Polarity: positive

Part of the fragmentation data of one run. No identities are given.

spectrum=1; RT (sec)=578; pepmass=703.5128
Peak  m/z  intensidade
1  175.132  23
2  183.124  8
3  185.118  8
4  204.152  8
5  224.165  8
6  233.175  12
7  243.158  8
8  256.202  8
9  371.126  8
10  382.921  8
11  396.924  8
12  461.318  8
13  489.316  8
14  503.323  8
15  629.967  8
16  634.113  8
17  672.005  8
18  700.793  10
19  701.473  100
20  701.588  8
21  701.813  54
22  703.521  89

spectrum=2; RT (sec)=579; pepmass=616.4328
Peak  m/z  intensidade
1  229.920  15
2  243.943  11
3  245.937  15
4  247.929  14
5  248.918  12
6  267.941  17
7  269.941  11
8  274.929  16
9  287.943  13
10  289.941  16
11  309.958  11
12  331.954  13
13  351.964  11
14  393.964  11
15  413.975  10
16  415.969  11
17  455.988  14
18  475.994  37
19  477.987  20
20  540.004  34
21  558.014  23
22  616.431  100

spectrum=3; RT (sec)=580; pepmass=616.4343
Peak  m/z  intensidade
1  206.967  9
2  225.933  13
3  226.910  10
4  245.932  17
5  246.923  12
6  247.936  10
7  267.940  10
8  274.932  17
9  289.947  14
10  290.929  18
11  309.948  12
12  311.946  17
13  331.948  13
14  332.946  9
15  411.977  11
16  413.974  18
17  455.981  26
18  475.996  23
19  477.988  23
20  540.004  40
21  558.015  28
22  616.434  100

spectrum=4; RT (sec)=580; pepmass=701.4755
Peak  m/z  intensidade
1  79.063  10
2  81.028  17
3  99.077  13
4  117.089  32
5  166.131  21
6  227.068  8
7  262.830  8
8  306.269  10
9  306.750  8
10  389.260  10
11  395.320  8
12  438.323  8
13  467.302  8
14  496.314  10
15  583.403  15
16  610.360  10
17  617.945  7
18  677.448  9
19  692.992  10
20  698.464  8
21  698.800  8
22  701.482  100

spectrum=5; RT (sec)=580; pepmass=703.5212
Peak  m/z  intensidade
1  85.100  5
2  100.083  4
3  108.086  4
4  117.088  8
5  123.046  4
6  175.129  4
7  177.126  5
8  190.906  5
9  211.130  5
10  291.219  5
11  302.206  6
12  321.719  6
13  389.252  5
14  395.252  5
15  476.293  5
16  616.441  10
17  679.464  6
18  680.470  5
19  700.926  5
20  701.478  56
21  701.814  79
22  703.516  100

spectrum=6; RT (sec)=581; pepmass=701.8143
Peak  m/z  intensidade
1  81.028  18
2  83.088  9
3  87.046  9
4  153.095  11
5  183.202  12
6  195.152  18
7  233.173  13
8  236.161  11
9  262.855  16
10  313.210  15
11  318.232  12
12  330.938  10
13  397.011  10
14  447.298  14
15  497.329  10
16  512.342  12
17  563.377  9
18  651.427  12
19  697.213  10
20  699.311  11
21  699.585  11
22  701.816  100

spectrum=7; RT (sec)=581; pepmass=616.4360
Peak  m/z  intensidade
1  212.912  31
2  227.922  19
3  229.921  14
4  243.940  20
5  245.940  25
6  246.924  33
7  267.942  14
8  269.935  19
9  274.931  17
10  287.948  18
11  289.947  15
12  290.929  18
13  331.953  31
14  351.967  20
15  352.938  18
16  353.958  15
17  393.969  20
18  475.994  39
19  477.989  47
20  540.008  40
21  558.009  29
22  616.436  100

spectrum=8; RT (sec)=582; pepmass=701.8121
Peak  m/z  intensidade
1  87.045  8
2  117.086  10
3  155.105  10
4  186.134  12
5  206.138  7
6  207.082  8
7  229.034  6
8  244.176  8
9  247.822  7
10  313.201  6
11  415.257  7
12  450.193  7
13  484.048  6
14  547.123  7
15  576.902  8
16  616.429  10
17  625.991  7
18  648.094  7
19  687.484  7
20  699.525  7
21  699.567  14
22  701.811  100

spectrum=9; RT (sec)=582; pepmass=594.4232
Peak  m/z  intensidade
1  95.083  8
2  137.138  9
3  157.045  8
4  165.057  9
5  174.011  11
6  175.118  10
7  183.067  15
8  190.900  8
9  243.153  9
10  251.019  10
11  263.144  8
12  283.266  16
13  284.148  8
14  334.133  8
15  337.170  8
16  354.117  11
17  357.250  13
18  541.838  8
19  550.147  10
20  591.257  9
21  592.414  8
22  594.420  100

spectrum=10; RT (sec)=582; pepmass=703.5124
Peak  m/z  intensidade
1  79.063  4
2  109.086  4
3  115.078  8
4  184.219  4
5  195.149  4
6  197.096  5
7  367.163  4
8  395.753  3
9  431.258  5
10  447.281  3
11  467.311  3
12  647.481  5
13  647.878  4
14  656.782  4
15  688.761  4
16  700.811  5
17  701.159  5
18  701.400  5
19  701.478  100
20  701.552  15
21  701.811  53
22  703.517  87

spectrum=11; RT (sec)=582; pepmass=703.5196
Peak  m/z  intensidade
1  101.061  4
2  115.073  5
3  117.089  6
4  175.134  5
5  233.173  6
6  235.162  3
7  292.691  5
8  341.352  4
9  370.965  4
10  380.747  4
11  397.918  4
12  415.943  4
13  447.295  4
14  616.430  4
15  700.142  7
16  700.465  4
17  701.043  7
18  701.123  4
19  701.318  4
20  701.476  96
21  701.812  86
22  703.517  100

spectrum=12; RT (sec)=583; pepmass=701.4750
Peak  m/z  intensidade
1  87.043  13
2  137.106  9
3  177.122  9
4  206.147  10
5  214.137  13
6  215.152  20
7  237.109  14
8  254.139  12
9  306.816  9
10  317.893  12
11  331.218  11
12  341.277  11
13  365.199  13
14  367.221  10
15  467.300  12
16  496.812  11
17  525.344  10
18  563.313  11
19  650.079  12
20  661.788  10
21  670.438  11
22  701.479  100

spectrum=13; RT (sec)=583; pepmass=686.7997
Peak  m/z  intensidade
1  108.082  32
2  117.089  26
3  159.136  16
4  176.787  17
5  178.119  12
6  186.119  12
7  204.059  15
8  224.168  13
9  229.860  10
10  264.925  12
11  302.705  16
12  345.197  10
13  345.891  11
14  375.235  12
15  451.105  12
16  563.281  10
17  623.395  11
18  667.784  11
19  672.852  16
20  679.478  11
21  684.473  27
22  686.802  100

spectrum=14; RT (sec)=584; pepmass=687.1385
Peak  m/z  intensidade
1  117.090  29
2  165.048  12
3  175.131  15
4  190.900  11
5  193.059  11
6  206.144  16
7  248.172  13
8  278.910  14
9  290.279  12
10  366.211  12
11  449.312  17
12  509.395  12
13  525.374  12
14  541.252  14
15  561.370  13
16  624.298  14
17  669.849  12
18  685.152  19
19  685.316  16
20  685.445  55
21  685.545  19
22  687.135  100

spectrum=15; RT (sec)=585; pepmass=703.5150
Peak  m/z  intensidade
1  101.069  5
2  118.085  6
3  121.089  5
4  137.115  6
5  175.134  6
6  195.137  7
7  244.194  5
8  339.174  6
9  358.236  5
10  389.258  6
11  511.337  6
12  547.343  6
13  550.356  6
14  581.678  6
15  605.466  7
16  612.081  6
17  621.421  6
18  687.132  8
19  701.476  90
20  701.535  8
21  701.810  100
22  703.517  99

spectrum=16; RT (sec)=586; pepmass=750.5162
Peak  m/z  intensidade
1  108.090  27
2  120.985  20
3  153.056  19
4  198.860  21
5  201.125  19
6  233.112  17
7  233.158  16
8  235.168  29
9  305.123  18
10  331.223  18
11  374.256  24
12  390.918  20
13  444.293  28
14  505.325  22
15  626.600  17
16  710.880  22
17  735.409  20
18  746.524  17
19  747.477  20
20  747.776  17
21  748.536  26
22  750.508  100

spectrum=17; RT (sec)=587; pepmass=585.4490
Peak  m/z  intensidade
1  80.946  9
2  89.063  7
3  176.912  8
4  190.901  12
5  229.005  8
6  235.136  10
7  237.111  7
8  245.116  10
9  248.867  9
10  279.121  7
11  284.121  8
12  378.982  8
13  393.179  7
14  408.988  8
15  424.234  7
16  476.004  10
17  512.198  9
18  529.401  13
19  530.393  11
20  558.016  38
21  583.435  9
22  585.446  100

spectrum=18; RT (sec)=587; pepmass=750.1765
Peak  m/z  intensidade
1  122.960  17
2  255.111  18
3  262.132  15
4  267.152  16
5  268.817  15
6  320.121  16
7  360.906  15
8  409.783  20
9  465.944  16
10  495.414  15
11  529.357  18
12  611.863  15
13  612.419  18
14  624.085  20
15  681.217  18
16  702.112  15
17  709.258  32
18  725.619  18
19  746.315  15
20  747.520  42
21  748.539  20
22  750.182  100

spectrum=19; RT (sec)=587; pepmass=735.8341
Peak  m/z  intensidade
1  81.066  10
2  101.111  14
3  108.084  20
4  117.088  16
5  157.113  14
6  175.136  10
7  190.898  13
8  215.158  22
9  246.078  11
10  282.688  12
11  290.133  12
12  309.121  12
13  356.276  12
14  415.940  11
15  466.316  13
16  496.820  15
17  652.468  11
18  702.132  11
19  732.540  57
20  733.522  28
21  734.017  32
22  735.838  100

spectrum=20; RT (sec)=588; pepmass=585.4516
Peak  m/z  intensidade
1  121.961  3
2  171.102  3
3  190.907  3
4  195.003  2
5  196.073  3
6  198.128  3
7  208.013  3
8  247.130  2
9  253.144  3
10  332.134  2
11  344.994  3
12  393.246  3
13  416.767  2
14  475.985  2
15  505.994  3
16  529.388  3
17  548.999  2
18  560.037  2
19  583.280  4
20  583.393  2
21  583.433  4
22  585.450  100

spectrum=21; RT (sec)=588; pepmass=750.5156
Peak  m/z  intensidade
1  116.983  8
2  137.105  8
3  161.058  8
4  173.080  11
5  203.143  8
6  272.842  9
7  273.190  8
8  303.727  8
9  305.863  9
10  316.176  8
11  448.855  9
12  467.978  8
13  499.668  9
14  585.449  11
15  668.432  9
16  678.334  8
17  686.503  8
18  709.747  15
19  747.543  15
20  748.510  14
21  748.596  8
22  750.517  100

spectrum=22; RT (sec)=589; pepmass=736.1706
Peak  m/z  intensidade
1  173.078  50
2  233.174  14
3  253.838  12
4  267.161  11
5  271.240  11
6  309.230  11
7  329.876  13
8  395.929  14
9  398.980  11
10  525.763  19
11  546.700  14
12  569.223  11
13  648.952  12
14  687.477  11
15  696.704  11
16  715.854  22
17  733.032  31
18  733.326  11
19  733.411  16
20  733.514  27
21  734.522  22
22  736.169  100

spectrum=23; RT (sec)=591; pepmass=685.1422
Peak  m/z  intensidade
1  99.080  63
2  147.099  63
3  173.059  61
4  248.234  71
5  322.307  61
6  339.119  63
7  350.979  61
8  357.194  76
9  380.761  100
10  385.182  59
11  438.297  63
12  467.298  61
13  505.065  66
14  571.363  66
15  587.463  76
16  619.501  68
17  622.401  59
18  681.170  63
19  681.458  76
20  682.157  63
21  682.556  66

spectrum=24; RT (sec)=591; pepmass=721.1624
Peak  m/z  intensidade
1  108.088  11
2  175.135  14
3  197.041  11
4  218.917  10
5  252.828  11
6  308.197  10
7  322.213  11
8  335.188  10
9  363.238  12
10  524.868  11
11  526.022  12
12  630.442  10
13  665.455  11
14  687.123  11
15  712.164  13
16  714.277  10
17  717.835  10
18  718.020  19
19  718.502  11
20  719.474  15
21  719.532  23
22  721.156  100

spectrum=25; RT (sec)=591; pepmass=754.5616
Peak  m/z  intensidade
1  82.943  22
2  90.976  23
3  174.079  44
4  187.992  23
5  211.071  22
6  247.820  24
7  249.155  39
8  282.286  30
9  293.197  27
10  405.224  22
11  463.937  29
12  497.334  24
13  716.753  25
14  750.027  28
15  750.503  66
16  750.848  100
17  751.193  77
18  751.448  36
19  751.514  44
20  752.562  23
21  752.898  24
22  753.002  77

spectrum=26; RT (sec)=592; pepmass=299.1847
Peak  m/z  intensidade
1  133.085  6
2  157.081  8
3  172.023  5
4  179.144  4
5  184.850  6
6  224.110  6
7  233.031  6
8  247.915  6
9  251.161  5
10  253.150  6
11  260.138  5
12  297.160  5
13  297.207  6
14  299.186  100

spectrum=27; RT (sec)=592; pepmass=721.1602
Peak  m/z  intensidade
1  85.103  5
2  117.090  13
3  183.219  5
4  190.907  6
5  235.014  7
6  244.167  7
7  253.845  5
8  273.190  6
9  301.192  6
10  343.893  7
11  427.767  6
12  435.297  5
13  621.435  5
14  629.433  6
15  636.988  5
16  708.191  5
17  718.011  13
18  718.504  6
19  718.729  5
20  718.968  9
21  719.148  11
22  721.153  100

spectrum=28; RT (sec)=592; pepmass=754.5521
Peak  m/z  intensidade
1  99.078  11
2  117.967  11
3  134.071  13
4  199.154  10
5  215.150  9
6  282.174  14
7  401.251  9
8  495.316  10
9  523.102  13
10  528.141  9
11  545.883  9
12  546.070  9
13  581.362  9
14  736.164  17
15  750.518  30
16  750.770  10
17  750.840  18
18  751.199  19
19  751.503  11
20  752.765  10
21  753.011  21
22  754.547  100

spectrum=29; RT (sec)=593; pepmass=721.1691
Peak  m/z  intensidade
1  79.063  47
2  101.095  69
3  235.150  44
4  262.832  53
5  291.215  45
6  340.224  48
7  353.262  47
8  372.271  58
9  451.349  55
10  518.347  65
11  521.374  57
12  637.060  56
13  667.507  44
14  717.367  43
15  717.504  100
16  717.993  49
17  718.480  65
18  718.832  48
19  719.011  55
20  719.160  49
21  719.496  75
22  719.597  45

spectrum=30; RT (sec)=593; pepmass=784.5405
Peak  m/z  intensidade
1  108.081  11
2  165.128  9
3  224.156  8
4  231.092  9
5  305.198  10
6  305.870  10
7  374.231  10
8  474.321  10
9  487.322  11
10  563.395  12
11  628.908  10
12  729.485  9
13  762.836  8
14  770.418  10
15  780.201  8
16  780.543  12
17  781.527  12
18  782.045  20
19  782.153  8
20  782.582  15
21  782.992  8
22  784.542  100

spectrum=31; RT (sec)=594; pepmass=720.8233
Peak  m/z  intensidade
1  111.079  17
2  117.092  18
3  260.123  16
4  329.207  13
5  335.222  14
6  437.259  12
7  445.140  14
8  445.288  14
9  491.853  14
10  663.962  15
11  699.487  13
12  701.984  13
13  717.232  17
14  717.510  12
15  717.977  12
16  718.025  21
17  718.457  17
18  718.506  13
19  718.888  12
20  718.993  22
21  719.173  11
22  720.820  100

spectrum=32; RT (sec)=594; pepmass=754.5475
Peak  m/z  intensidade
1  197.079  16
2  293.157  22
3  297.018  14
4  358.285  16
5  505.355  18
6  583.301  17
7  613.434  18
8  668.984  16
9  695.230  18
10  709.734  15
11  712.415  19
12  744.466  18
13  750.516  32
14  750.845  40
15  751.012  19
16  751.455  16
17  751.515  28
18  752.197  15
19  752.520  28
20  752.580  25
21  753.025  24
22  754.546  100

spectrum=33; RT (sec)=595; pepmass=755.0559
Peak  m/z  intensidade
1  117.090  8
2  207.094  4
3  215.146  7
4  241.943  5
5  267.047  5
6  339.140  5
7  365.750  5
8  412.288  4
9  419.923  4
10  526.354  5
11  673.130  5
12  711.219  5
13  720.805  5
14  751.182  10
15  751.838  5
16  752.515  8
17  752.585  5
18  753.017  12
19  753.248  13
20  753.323  9
21  753.511  40
22  755.051  100

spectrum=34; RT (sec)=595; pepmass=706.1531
Peak  m/z  intensidade
1  195.806  9
2  236.987  8
3  253.839  11
4  264.168  11
5  267.178  10
6  286.858  10
7  293.198  10
8  336.974  11
9  375.087  9
10  435.309  10
11  505.327  11
12  602.415  8
13  612.912  8
14  697.461  8
15  702.109  9
16  702.490  9
17  702.988  8
18  703.515  100
19  703.953  12
20  704.019  97
21  704.466  11
22  704.525  56

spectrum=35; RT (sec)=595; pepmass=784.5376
Peak  m/z  intensidade
1  87.043  14
2  108.076  9
3  173.082  8
4  204.153  10
5  253.102  15
6  309.167  8
7  351.736  8
8  363.299  9
9  391.797  9
10  418.266  10
11  642.425  9
12  662.448  11
13  672.028  10
14  703.504  13
15  724.016  11
16  781.038  10
17  781.582  16
18  782.056  13
19  782.287  20
20  782.557  21
21  782.877  13
22  784.533  100

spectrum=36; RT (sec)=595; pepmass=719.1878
Peak  m/z  intensidade
1  81.029  62
2  81.068  64
3  117.089  64
4  166.986  83
5  203.063  70
6  209.025  60
7  215.148  64
8  253.189  60
9  320.882  60
10  339.143  64
11  411.363  72
12  420.277  72
13  460.295  68
14  527.018  64
15  610.452  70
16  686.808  68
17  710.064  62
18  712.098  62
19  717.270  68
20  717.434  66
21  717.484  100
22  717.512  100

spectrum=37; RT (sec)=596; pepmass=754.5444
Peak  m/z  intensidade
1  81.031  12
2  117.085  9
3  179.038  9
4  221.146  7
5  282.188  7
6  583.402  9
7  606.405  7
8  671.822  7
9  701.473  9
10  711.031  10
11  715.237  8
12  736.073  7
13  750.257  7
14  750.849  17
15  751.185  11
16  751.470  7
17  751.512  8
18  751.851  9
19  752.529  8
20  752.564  8
21  753.023  13
22  754.546  100

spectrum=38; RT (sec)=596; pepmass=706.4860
Peak  m/z  intensidade
1  186.119  6
2  206.136  7
3  244.167  7
4  271.153  7
5  305.869  7
6  307.218  9
7  325.220  8
8  335.237  8
9  357.887  8
10  368.241  7
11  379.023  7
12  394.763  6
13  420.333  7
14  447.120  7
15  462.809  7
16  630.698  7
17  663.440  7
18  703.513  100
19  704.015  32
20  704.395  6
21  704.517  13
22  706.489  40

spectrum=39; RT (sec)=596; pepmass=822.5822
Peak  m/z  intensidade
1  177.093  8
2  184.886  7
3  201.148  9
4  217.073  12
5  223.103  7
6  250.983  8
7  452.293  11
8  478.282  9
9  482.309  9
10  485.338  10
11  501.334  9
12  525.350  8
13  526.844  8
14  709.444  8
15  770.530  12
16  799.218  10
17  799.529  9
18  819.572  13
19  819.761  9
20  819.995  8
21  820.584  15
22  822.577  100

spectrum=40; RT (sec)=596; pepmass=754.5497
Peak  m/z  intensidade
1  157.104  20
2  190.896  9
3  195.064  9
4  233.173  11
5  267.186  9
6  307.710  9
7  311.294  11
8  358.237  9
9  361.012  9
10  380.260  14
11  546.354  9
12  585.384  10
13  667.810  8
14  706.082  10
15  710.004  9
16  711.231  10
17  715.197  10
18  751.524  14
19  752.088  15
20  752.568  19
21  753.009  16
22  754.549  100

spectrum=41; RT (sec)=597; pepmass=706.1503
Peak  m/z  intensidade
1  108.091  16
2  191.132  10
3  197.117  10
4  215.153  16
5  217.100  10
6  244.168  12
7  281.134  10
8  319.169  11
9  379.134  10
10  408.254  17
11  473.992  11
12  496.846  16
13  648.043  10
14  690.799  14
15  703.222  10
16  703.291  13
17  703.516  100
18  704.020  67
19  704.148  13
20  704.464  14
21  704.514  25
22  706.151  77

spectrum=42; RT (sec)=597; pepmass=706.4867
Peak  m/z  intensidade
1  108.084  13
2  175.132  17
3  186.120  12
4  190.899  17
5  206.145  11
6  216.208  11
7  247.826  17
8  278.929  10
9  286.879  10
10  334.887  10
11  380.243  11
12  389.247  16
13  394.768  15
14  409.955  14
15  496.321  12
16  507.347  14
17  612.946  11
18  703.339  14
19  703.521  82
20  704.022  91
21  704.503  45
22  706.483  100

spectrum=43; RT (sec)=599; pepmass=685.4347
Peak  m/z  intensidade
1  144.984  11
2  215.155  11
3  265.176  9
4  291.130  10
5  295.147  12
6  299.740  11
7  357.768  10
8  394.739  10
9  448.364  10
10  508.900  9
11  594.739  10
12  616.158  10
13  629.434  10
14  681.793  14
15  681.954  12
16  682.134  24
17  682.195  10
18  682.371  10
19  682.473  11
20  683.317  13
21  683.467  15
22  685.439  100

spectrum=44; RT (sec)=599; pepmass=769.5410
Peak  m/z  intensidade
1  87.041  32
2  115.071  53
3  137.102  40
4  141.162  42
5  183.104  42
6  195.151  36
7  206.140  35
8  227.072  37
9  233.839  33
10  309.122  36
11  473.163  33
12  475.309  38
13  490.314  33
14  604.534  36
15  661.454  33
16  710.828  36
17  754.848  40
18  765.765  40
19  766.210  46
20  766.525  36
21  767.283  77
22  767.539  100

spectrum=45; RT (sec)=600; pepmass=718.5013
Peak  m/z  intensidade
1  101.098  17
2  123.041  11
3  159.982  13
4  161.119  14
5  208.912  11
6  267.178  11
7  293.210  15
8  323.992  11
9  326.217  13
10  383.141  17
11  439.194  11
12  446.220  11
13  472.818  14
14  509.846  12
15  551.322  19
16  604.731  14
17  662.878  11
18  715.506  26
19  716.030  19
20  716.174  16
21  716.547  11
22  718.500  100

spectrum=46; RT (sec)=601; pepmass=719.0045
Peak  m/z  intensidade
1  183.202  20
2  218.116  17
3  227.151  16
4  327.071  27
5  329.062  16
6  364.245  20
7  383.140  21
8  439.202  27
9  443.957  19
10  496.267  24
11  496.321  25
12  551.317  27
13  583.394  33
14  607.395  20
15  622.427  19
16  663.449  30
17  680.505  17
18  716.500  30
19  716.543  33
20  716.606  18
21  717.343  19
22  719.001  100

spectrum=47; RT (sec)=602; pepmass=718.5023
Peak  m/z  intensidade
1  122.028  13
2  208.139  16
3  251.092  15
4  267.121  13
5  282.186  14
6  311.294  30
7  325.223  15
8  363.164  22
9  383.134  15
10  387.243  15
11  431.228  13
12  495.264  35
13  496.270  15
14  518.327  19
15  551.340  14
16  607.386  18
17  662.439  13
18  663.458  45
19  701.487  14
20  713.493  17
21  715.499  18
22  718.512  100

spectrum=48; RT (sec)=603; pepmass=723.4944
Peak  m/z  intensidade
1  327.075  2
2  383.144  4
3  439.202  3
4  495.263  4
5  496.272  3
6  551.322  7
7  607.388  6
8  663.458  16
9  664.457  3
10  685.436  100
11  686.439  27
12  687.448  4
13  720.012  2
14  720.822  13
15  721.153  10
16  721.500  8
17  721.834  4

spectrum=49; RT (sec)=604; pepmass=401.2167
Peak  m/z  intensidade
1  117.959  12
2  132.957  8
3  167.023  9
4  262.052  12
5  265.056  9
6  266.034  8
7  271.108  8
8  278.084  9
9  279.091  12
10  303.960  8
11  309.972  8
12  339.655  8
13  344.668  13
14  345.685  8
15  352.678  100
16  353.190  23
17  353.677  26
18  354.182  25
19  360.194  22
20  380.705  9
21  389.712  10
22  399.305  91

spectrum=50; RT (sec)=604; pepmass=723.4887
Peak  m/z  intensidade
1  383.139  2
2  439.203  3
3  440.210  3
4  495.265  10
5  496.272  3
6  551.330  6
7  607.392  6
8  608.393  3
9  663.450  14
10  664.463  6
11  685.436  100
12  686.440  25
13  687.447  4
14  720.830  3
15  721.165  5
16  721.498  4
17  721.824  2

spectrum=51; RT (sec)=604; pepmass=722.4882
Peak  m/z  intensidade
1  327.081  3
2  383.135  3
3  439.201  5
4  495.267  11
5  496.267  5
6  551.325  7
7  552.323  3
8  607.390  7
9  608.389  5
10  663.457  24
11  664.461  9
12  685.436  100
13  686.437  26
14  718.999  2
15  720.822  4

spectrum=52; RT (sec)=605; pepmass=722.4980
Peak  m/z  intensidade
1  217.109  3
2  251.050  4
3  440.201  4
4  495.267  8
5  499.369  3
6  551.328  9
7  553.348  3
8  607.400  4
9  608.392  3
10  663.455  13
11  664.461  7
12  685.438  100
13  686.440  25
14  718.504  2
15  718.836  3
16  719.012  4
17  719.402  3
18  719.505  4
19  719.996  4
20  720.462  3
21  720.824  6
22  722.496  4

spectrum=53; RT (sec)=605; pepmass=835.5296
Peak  m/z  intensidade
1  127.149  4
2  173.079  100
3  174.081  9
4  175.081  4
5  209.080  6
6  260.164  4
7  436.275  4
8  481.223  4
9  531.695  4
10  622.749  5
11  643.409  4
12  754.532  6
13  756.513  4
14  768.948  6
15  808.538  4
16  831.569  5
17  831.913  5
18  832.897  14
19  833.228  17
20  833.629  8
21  833.881  4
22  835.539  6

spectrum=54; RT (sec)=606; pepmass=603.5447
Peak  m/z  intensidade
1  80.945  6
2  115.964  6
3  124.936  6
4  138.065  7
5  160.977  8
6  215.013  6
7  227.125  7
8  244.167  6
9  261.195  6
10  267.061  6
11  331.016  6
12  364.231  8
13  390.281  6
14  434.995  8
15  436.202  6
16  438.972  5
17  475.128  7
18  561.911  6
19  600.406  7
20  601.434  25
21  601.513  5
22  603.546  100

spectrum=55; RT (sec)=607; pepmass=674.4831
Peak  m/z  intensidade
1  99.040  7
2  166.128  8
3  167.032  9
4  172.007  9
5  229.085  8
6  261.068  7
7  291.199  7
8  311.145  7
9  313.041  8
10  324.292  11
11  355.015  9
12  369.336  9
13  383.201  7
14  421.009  8
15  498.993  11
16  507.017  8
17  570.352  9
18  572.397  10
19  610.950  8
20  671.957  8
21  672.567  9
22  674.476  100

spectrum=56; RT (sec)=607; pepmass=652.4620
Peak  m/z  intensidade
1  99.078  7
2  115.964  7
3  131.081  8
4  197.080  8
5  207.054  10
6  215.108  13
7  220.067  8
8  229.097  7
9  265.275  7
10  299.224  8
11  307.155  8
12  339.130  8
13  341.217  7
14  369.154  8
15  375.231  7
16  384.182  7
17  471.097  8
18  595.384  8
19  649.326  13
20  649.440  11
21  649.985  8
22  652.466  100

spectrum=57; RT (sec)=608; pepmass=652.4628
Peak  m/z  intensidade
1  141.148  7
2  157.102  6
3  235.162  8
4  261.148  8
5  264.276  10
6  295.154  8
7  311.287  19
8  318.121  6
9  336.261  7
10  406.298  7
11  416.031  6
12  425.200  9
13  439.233  6
14  447.289  6
15  530.394  7
16  599.017  8
17  618.615  8
18  649.316  9
19  649.388  10
20  649.461  10
21  650.470  12
22  652.466  100

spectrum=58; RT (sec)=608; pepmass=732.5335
Peak  m/z  intensidade
1  102.065  8
2  117.091  12
3  175.137  11
4  195.155  9
5  198.013  7
6  231.000  7
7  247.830  11
8  248.192  7
9  253.121  12
10  273.190  16
11  282.179  9
12  353.235  7
13  375.262  7
14  603.542  9
15  673.676  7
16  688.442  13
17  706.165  9
18  707.019  12
19  727.394  7
20  729.463  8
21  730.983  9
22  732.535  100

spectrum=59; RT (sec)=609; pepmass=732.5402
Peak  m/z  intensidade
1  99.077  10
2  117.090  9
3  175.037  7
4  204.152  8
5  215.148  7
6  216.926  6
7  255.131  11
8  312.961  7
9  320.890  10
10  380.242  6
11  448.155  6
12  467.805  7
13  518.398  8
14  519.944  7
15  547.976  7
16  548.384  8
17  570.387  6
18  647.416  6
19  729.115  7
20  730.080  12
21  730.493  8
22  732.534  100

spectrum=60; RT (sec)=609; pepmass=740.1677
Peak  m/z  intensidade
1  101.095  10
2  157.132  16
3  175.132  10
4  215.146  14
5  280.118  12
6  292.217  11
7  309.003  15
8  341.263  14
9  351.185  14
10  373.732  10
11  431.292  16
12  467.305  12
13  513.673  11
14  524.349  10
15  553.882  13
16  604.410  13
17  614.364  16
18  737.504  13
19  737.547  16
20  737.830  18
21  738.544  15
22  740.171  100
